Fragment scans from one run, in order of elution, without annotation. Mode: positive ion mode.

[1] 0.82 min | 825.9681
245.8933,10
275.9046,10
281.9166,8
420.9290,8
561.9539,8
583.9448,10
622.0394,14
693.8715,9
822.9941,8
825.9697,100

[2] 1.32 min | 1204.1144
249.0675,19
283.0732,16
283.1102,100
284.1082,27
348.9402,12
510.0607,16
577.0769,12
943.9909,86
944.9952,17
946.0207,33

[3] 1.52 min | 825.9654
269.9421,7
355.9094,8
357.9103,8
473.8980,9
581.9333,11
583.8928,8
693.9426,16
695.9553,7
723.9762,8
825.9694,100

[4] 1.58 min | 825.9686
289.8841,8
337.9145,11
357.9084,6
447.9096,6
451.9461,7
469.9192,10
581.9347,8
583.9572,8
693.9478,14
825.9673,100

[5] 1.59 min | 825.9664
245.8333,6
245.8957,6
263.9109,5
337.8967,7
583.9338,5
693.9294,7
711.9377,6
790.0025,6
822.0226,5
825.9654,100

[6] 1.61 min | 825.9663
245.8895,7
252.9411,8
263.9052,12
337.8922,8
449.9195,9
469.9242,17
581.9408,11
643.9866,8
693.9468,13
825.9692,100

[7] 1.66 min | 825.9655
236.9275,6
245.8943,8
264.1332,5
331.9629,7
337.9013,6
377.9126,5
474.9198,7
581.9320,10
822.0045,6
825.9759,100

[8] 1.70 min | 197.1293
99.0589,10
124.1137,17
150.5244,5
157.3479,5
197.1307,100

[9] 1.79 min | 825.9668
229.9151,6
249.0042,6
261.9088,5
266.8842,8
337.8844,7
429.9011,6
449.9117,9
581.9307,12
693.9376,10
825.9714,100

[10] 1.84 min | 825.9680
233.9471,9
245.8967,9
266.8661,8
284.1131,8
337.8947,9
411.2493,9
448.8536,8
599.9673,10
695.9827,9
825.9656,100

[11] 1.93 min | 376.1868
116.0709,30
129.1009,8
233.1279,55
234.1371,16
261.1242,100
262.1263,31
279.1401,11
315.0442,7
334.0185,8
376.1906,83

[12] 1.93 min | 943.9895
249.0931,12
283.0975,21
305.0831,12
391.0416,9
424.4684,16
479.1740,9
550.6440,9
686.0591,12
941.4955,15
943.9940,100

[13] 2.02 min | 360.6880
84.0830,32
110.0742,65
116.0698,100
195.1102,38
217.1343,44
226.1244,30
235.1218,43
263.1200,34
333.0516,59
360.6871,43

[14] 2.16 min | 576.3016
217.1202,34
235.1210,36
249.0959,16
266.1298,24
314.1722,100
315.1728,22
350.1343,19
363.1781,26
573.3211,19
576.2978,29

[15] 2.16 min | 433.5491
176.0839,28
193.1048,53
195.1095,31
217.1208,100
221.1080,47
235.1085,46
266.1255,57
285.1093,64
314.1707,54
349.1601,38

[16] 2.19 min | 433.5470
84.0477,24
181.0976,31
183.1498,46
192.0906,24
204.0774,27
217.1179,100
266.1296,26
304.1446,25
314.1701,51
413.1582,30

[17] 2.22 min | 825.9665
244.0394,11
245.8905,11
277.9177,12
532.9042,9
602.9020,8
669.2837,8
693.9460,11
694.9353,8
730.2945,12
825.9645,100

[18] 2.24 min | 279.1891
116.0690,100
129.1074,12
135.0539,12
169.1781,13
177.1064,13
192.0956,10
229.1499,9
231.1531,10
261.1469,10
279.1918,16

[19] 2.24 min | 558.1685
202.9982,27
222.0987,22
230.1474,30
231.1545,28
245.1112,28
279.1409,21
443.3059,23
465.2130,22
486.2163,21
558.1668,100

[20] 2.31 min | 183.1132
98.9746,10
113.9540,6
141.9607,8
155.1196,74
156.1225,12
159.9675,10
179.9958,7
183.1096,100

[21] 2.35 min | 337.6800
130.0525,5
143.1179,49
144.1177,3
147.0772,7
171.1138,43
227.1020,12
233.1324,8
244.1301,100
245.1339,11
261.1205,7

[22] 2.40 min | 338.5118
110.0759,57
130.1134,40
147.1179,33
172.1252,32
226.1575,42
244.1642,100
245.1789,37
249.1528,43
266.1660,45
301.1687,47

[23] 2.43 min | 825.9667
245.8724,7
248.9304,7
294.1268,7
337.9074,14
363.6775,10
469.9224,10
579.9346,8
611.0404,8
677.9874,6
825.9664,100

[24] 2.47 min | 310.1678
104.0539,100
105.0512,9
201.1127,7
217.1353,21
226.1510,11
244.1347,9
244.1661,72
245.1296,10
245.1721,13
310.1645,8

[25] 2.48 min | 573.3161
183.0808,22
217.1152,24
231.1087,20
245.9883,22
332.1562,21
361.0647,22
387.1160,20
454.2306,20
476.2612,19
573.3116,100

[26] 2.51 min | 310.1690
104.0537,100
105.0547,7
211.1557,5
226.0695,6
226.1500,5
244.1644,28
245.1674,8
253.0656,6
264.1509,5
308.1074,7

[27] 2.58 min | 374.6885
167.0806,77
185.0910,31
215.0861,23
217.1373,21
233.0957,40
234.1035,10
243.0822,27
244.1663,100
331.1144,11
340.1389,10

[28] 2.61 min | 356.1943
107.0527,4
107.0906,3
169.0715,3
178.0246,5
213.0963,4
213.1539,4
271.0507,4
271.1343,13
351.2065,4
356.1949,100

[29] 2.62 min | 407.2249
136.0774,27
182.0859,21
217.1173,100
244.1256,21
245.1305,34
286.1425,22
287.1465,21
295.1944,21
312.1946,59
339.1855,22

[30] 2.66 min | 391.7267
147.0755,63
150.0611,13
183.1469,18
200.1422,100
228.1331,39
229.1402,13
248.1264,26
263.1478,13
281.1964,12
308.1977,17

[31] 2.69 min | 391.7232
84.0462,19
129.0618,18
147.0776,65
153.0625,23
200.1368,100
201.1437,30
226.1263,21
228.1351,26
248.1242,36
308.1938,23

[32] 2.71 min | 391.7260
104.0461,23
130.0493,42
183.1499,21
200.1382,100
228.1252,27
230.1254,37
263.1447,21
294.1837,30
308.1973,23
369.1863,21

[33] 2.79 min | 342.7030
86.0979,20
133.0647,36
183.1496,11
213.0882,50
213.1581,15
215.1388,41
230.1156,94
231.1163,11
243.1337,100
244.1379,28

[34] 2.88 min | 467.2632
218.1201,9
245.0959,7
296.1570,7
358.1938,6
382.2094,20
427.1491,9
443.2340,7
464.2816,7
465.2437,7
467.2654,100

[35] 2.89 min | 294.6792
116.0708,100
122.0731,28
197.1304,12
227.1067,13
235.1622,47
236.1689,16
245.1218,14
249.0615,11
255.2671,15
263.1463,34

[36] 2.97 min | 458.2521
118.0926,63
157.1139,80
160.0879,63
169.1076,100
197.1085,69
201.1255,72
230.1104,82
244.1620,79
245.1377,67
376.1519,67

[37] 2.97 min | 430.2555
217.1330,100
218.1390,18
230.1147,50
245.1275,69
246.1248,16
262.1688,11
337.2196,13
359.2103,36
360.2101,14
373.2173,19

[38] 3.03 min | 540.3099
200.1405,38
201.1468,6
215.1397,100
216.1429,11
228.1355,27
308.1982,8
316.1876,9
325.1874,4
409.2397,6
537.3028,4

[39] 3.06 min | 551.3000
183.1114,13
200.1407,100
215.1385,33
228.1344,77
229.1516,19
250.1154,23
326.2076,53
437.7348,14
438.2418,11
537.2613,13

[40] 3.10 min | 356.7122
180.1138,8
183.1233,13
217.1328,15
223.1250,9
229.1228,7
229.1547,100
230.1619,20
240.1456,42
291.1584,8
300.1676,8

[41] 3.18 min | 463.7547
195.1080,7
197.1327,17
245.0777,7
245.1158,100
246.1154,16
294.1773,8
342.1920,7
358.2101,7
390.2206,7
430.2914,8

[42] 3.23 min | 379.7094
102.0541,30
118.0760,26
143.1123,29
210.1021,28
218.1361,34
229.1146,40
236.1710,31
245.1255,100
268.1575,31
344.1745,29

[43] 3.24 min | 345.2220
110.0717,28
178.1330,10
183.1523,5
206.1290,4
223.1547,30
224.1567,5
229.1555,100
230.1580,18
251.1507,53
252.1531,7

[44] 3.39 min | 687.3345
185.0938,11
212.1031,13
213.1189,11
217.0820,19
229.1548,100
230.1580,17
288.1230,20
440.2516,40
441.2571,9
534.2274,13

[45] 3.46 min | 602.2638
215.0854,36
217.1342,93
218.1423,24
245.1315,67
340.1336,45
360.1865,56
361.1937,26
459.2060,31
487.2015,73
602.2623,100

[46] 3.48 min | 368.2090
116.0726,100
119.0422,21
121.0813,23
185.1652,35
211.1496,31
293.1608,21
302.2906,20
304.1168,23
307.0632,20
335.0648,21

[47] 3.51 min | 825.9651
201.1252,26
217.1319,45
245.1283,48
292.1077,18
301.2037,18
360.1898,29
467.9333,22
822.4697,23
823.4540,28
825.9722,100

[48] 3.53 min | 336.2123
86.0969,21
120.0822,100
132.1023,94
171.1483,38
195.1129,32
199.1447,42
217.1353,13
245.1288,13
279.1691,12
296.1965,16

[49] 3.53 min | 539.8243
86.0984,19
169.1336,13
197.1312,19
229.1572,100
230.1554,13
297.1913,11
311.2359,12
342.1839,18
451.4726,12
539.8174,26

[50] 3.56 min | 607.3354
185.1663,6
213.0897,8
213.1564,6
217.1341,12
230.1147,100
231.1180,10
245.1328,7
337.2108,6
365.2117,6
400.2157,6

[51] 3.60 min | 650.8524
201.1233,11
230.1140,100
231.1145,6
300.1922,18
337.2244,16
338.2276,7
365.2160,10
463.2588,14
594.3393,8
609.3352,5

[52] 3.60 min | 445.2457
86.0995,37
136.0733,43
155.0827,38
173.1303,36
229.1618,99
235.1400,100
245.1283,48
263.1357,97
383.2282,68
399.1978,60

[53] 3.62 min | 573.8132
98.0961,27
162.0895,49
197.0146,25
207.1028,26
217.1325,36
230.1089,30
261.1604,100
264.1123,26
344.1592,27
508.2313,34

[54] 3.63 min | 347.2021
142.0623,32
171.1490,100
189.0661,32
201.1022,19
221.1353,27
235.0994,25
263.1371,25
270.0717,24
285.1208,33
341.1898,19

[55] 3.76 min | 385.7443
98.0596,23
107.0837,22
120.0813,63
132.1000,100
200.1455,23
217.1364,23
217.1551,24
338.0120,21
342.1818,86
343.2034,41

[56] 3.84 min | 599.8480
197.1220,47
217.1315,62
229.1581,28
231.1172,32
264.1310,25
291.0201,27
298.1739,44
392.2404,25
473.2806,100
474.2822,26

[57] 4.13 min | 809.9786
211.1476,6
245.1262,7
279.1714,12
343.1849,10
360.1980,7
376.2259,11
473.2759,100
474.2791,32
537.3071,7
638.3508,9

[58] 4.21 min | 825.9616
185.9411,16
247.9346,15
263.9075,25
317.8925,13
337.9005,14
508.2628,16
654.2361,12
693.9500,14
694.9568,15
825.9608,100

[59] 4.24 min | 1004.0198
155.0699,12
181.0925,17
259.0853,17
907.0620,19
939.9479,13
943.9796,100
945.0024,41
945.9396,12
987.4777,13
1001.4616,13

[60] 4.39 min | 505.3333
91.0875,3
227.1100,11
286.0610,7
369.2787,3
405.0607,7
441.9605,6
459.0316,6
469.0010,7
503.1260,8
505.3348,100

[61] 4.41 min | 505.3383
146.0919,3
196.0171,11
225.1038,8
263.9435,7
269.1070,3
449.1740,8
451.9536,5
474.2626,3
485.1348,9
505.3337,100

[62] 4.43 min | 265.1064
137.8986,2
223.0457,6
223.0690,5
241.0956,1
249.2158,12
265.1060,100

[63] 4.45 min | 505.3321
147.8504,3
279.1887,10
289.3571,6
321.0555,12
434.8396,17
443.9843,11
478.9404,14
502.3835,12
505.3299,100

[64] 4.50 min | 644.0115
96.0556,98
132.0980,82
139.0734,100
305.0948,65
404.2026,95
476.2557,77
500.9522,62
548.0816,66
603.5093,80
614.3453,98

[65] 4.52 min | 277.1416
161.0704,13
197.9875,15
233.1319,13
277.1443,100

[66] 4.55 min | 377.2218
287.2928,4
300.9631,4
319.1500,10
335.1632,10
355.1657,7
369.9776,7
373.4261,14
375.0667,6
375.2274,9
377.2213,100

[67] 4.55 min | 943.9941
185.0529,10
312.9935,8
335.1822,9
346.1704,8
449.1138,10
500.2954,11
709.3240,16
835.4660,8
867.3605,11
943.9839,100

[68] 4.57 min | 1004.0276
155.0777,12
187.0008,14
213.1145,18
304.1419,15
943.9929,100
944.3741,14
944.9727,15
945.0249,26
946.0209,17
990.9518,18

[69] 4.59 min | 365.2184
250.2008,7
261.1281,23
283.1541,8
304.1563,25
320.1096,20
325.2010,7
353.4311,7
365.2178,100

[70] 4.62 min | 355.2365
98.0601,28
119.0900,25
124.0805,51
159.1154,66
185.1308,39
209.1236,76
270.1886,100
271.1882,44
353.1161,24
355.2390,60

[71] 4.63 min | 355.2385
121.0950,19
131.0867,24
159.1166,100
185.1340,24
209.1281,61
210.1331,20
270.1904,48
271.1891,20
353.2359,25
355.2360,70

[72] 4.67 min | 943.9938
141.0562,9
155.0712,9
180.0721,9
191.0816,8
241.0694,7
257.1525,8
383.1061,7
428.0323,8
536.9665,11
943.9818,100

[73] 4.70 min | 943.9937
85.0305,10
129.0600,12
189.1621,18
203.1758,16
205.1188,11
424.3678,10
441.3760,29
442.3764,12
635.4130,11
943.9949,100

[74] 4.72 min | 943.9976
189.1677,16
339.0906,17
423.3607,58
424.3549,19
441.3665,72
441.3950,36
442.3727,29
599.3907,15
617.4028,17
943.9969,100

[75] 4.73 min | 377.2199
127.0402,6
152.2002,2
155.0740,2
161.0228,12
175.0966,7
313.2072,8
355.2141,5
375.2100,5
375.2375,8
377.2198,100

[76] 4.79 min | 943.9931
183.0619,9
205.1134,11
219.0762,8
361.1823,9
381.1388,8
581.2056,9
892.9088,14
902.0159,8
922.0413,10
944.0042,100

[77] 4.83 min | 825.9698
232.9261,11
254.1267,11
263.9055,19
266.8849,10
467.8960,10
581.9437,16
649.1296,10
693.9380,12
822.0261,15
825.9665,100

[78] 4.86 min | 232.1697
94.0271,5
111.8556,5
115.0272,3
168.9425,21
227.0250,17
232.1689,100

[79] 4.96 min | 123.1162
122.0637,11
123.0817,16
123.1180,100
123.4264,5

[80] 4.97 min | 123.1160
122.0932,17
123.0747,19
123.0902,17
123.1184,100

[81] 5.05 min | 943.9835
155.0709,12
173.0829,9
338.1556,10
498.7431,11
603.1179,11
723.9822,14
902.9301,9
905.2390,12
922.0307,9
943.9921,100

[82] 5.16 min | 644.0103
267.0268,12
286.9310,23
383.0187,14
393.1662,14
442.8242,17
487.7737,27
515.0151,16
531.3455,15
577.1318,11
644.0190,100

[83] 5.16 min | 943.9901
187.0878,6
315.1364,6
440.9740,7
488.7107,8
540.3110,7
541.2725,6
601.9116,5
616.2622,6
901.9883,6
943.9949,100

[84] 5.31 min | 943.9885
136.0139,9
210.9659,7
213.1146,9
413.0709,6
472.7704,5
477.2155,9
609.8334,7
773.9684,5
854.8473,7
943.9920,100

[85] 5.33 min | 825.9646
277.9009,9
321.9297,8
337.9008,9
423.1922,6
566.9474,9
581.9253,9
651.5989,11
693.9844,10
695.9343,8
825.9626,100

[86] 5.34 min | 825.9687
245.8841,16
447.9088,14
559.0486,12
583.9314,13
586.8706,12
592.9106,12
693.9583,15
696.9752,10
767.4985,13
825.9633,100

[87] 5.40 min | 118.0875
117.0667,12
118.0859,100
118.1360,21

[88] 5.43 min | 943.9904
309.0706,3
379.8034,9
414.9268,7
502.7890,6
699.0375,5
734.8431,13
747.0770,5
809.9992,8
814.7501,7
943.9869,100

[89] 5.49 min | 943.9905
299.0985,7
312.2883,10
469.0128,6
550.5858,3
641.8986,5
789.9964,4
846.9557,6
885.9376,7
942.3935,7
944.0016,100

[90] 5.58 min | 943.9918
133.9684,12
301.2163,7
332.1372,11
464.9307,7
532.0828,8
685.6256,8
712.9446,10
780.4384,9
821.8484,16
943.9832,100

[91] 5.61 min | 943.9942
189.0460,14
311.0093,16
335.9786,11
416.0549,12
435.1035,10
444.8131,17
523.4746,12
647.0480,12
803.0015,12
943.9932,100

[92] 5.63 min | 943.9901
173.0898,8
288.1328,10
381.9094,9
425.3127,7
626.0798,6
745.4542,8
747.6403,7
901.9286,6
941.4893,6
943.9957,100

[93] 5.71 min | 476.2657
238.1109,15
249.2194,11
255.2295,36
256.2251,11
379.1735,15
398.2775,16
438.1497,9
453.1954,13
457.1948,12
476.2652,100

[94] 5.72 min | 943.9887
200.0971,12
287.1135,8
312.2955,11
481.2053,11
595.2741,7
619.0663,7
662.4329,7
745.6792,8
845.0551,8
943.9880,100

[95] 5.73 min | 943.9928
209.1132,10
283.2721,18
333.3078,10
481.5653,9
485.2172,11
490.1537,8
657.3369,14
726.7706,9
796.9140,10
943.9950,100

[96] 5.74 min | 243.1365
185.1931,41
225.1906,72
243.1331,100

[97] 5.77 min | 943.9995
205.1097,15
272.1787,14
371.1562,13
395.8539,6
407.1412,24
530.7583,13
575.7219,12
801.1370,8
837.6791,11
943.9862,100

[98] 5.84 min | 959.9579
213.1462,15
269.2475,15
319.9271,15
354.1824,15
356.1762,22
449.8978,17
825.9841,31
903.0458,17
958.0281,31
959.9539,100

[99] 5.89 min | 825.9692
97.0730,12
243.8943,11
265.8475,13
272.9347,12
339.9042,11
581.9423,12
665.9630,12
691.4373,12
781.8096,10
825.9647,100

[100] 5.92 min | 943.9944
248.9240,32
297.1011,22
323.1522,28
360.0166,18
388.9406,18
468.3043,18
565.1607,17
641.1744,21
675.6016,19
943.9944,100

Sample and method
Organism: Staphylococcus aureus
MS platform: maXis
Preparation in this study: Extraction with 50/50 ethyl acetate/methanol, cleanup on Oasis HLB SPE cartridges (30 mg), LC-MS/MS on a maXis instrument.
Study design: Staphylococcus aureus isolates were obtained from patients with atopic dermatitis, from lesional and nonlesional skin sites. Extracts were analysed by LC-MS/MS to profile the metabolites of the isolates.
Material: bacterial isolate extract
Clinical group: atopic dermatitis
Extract: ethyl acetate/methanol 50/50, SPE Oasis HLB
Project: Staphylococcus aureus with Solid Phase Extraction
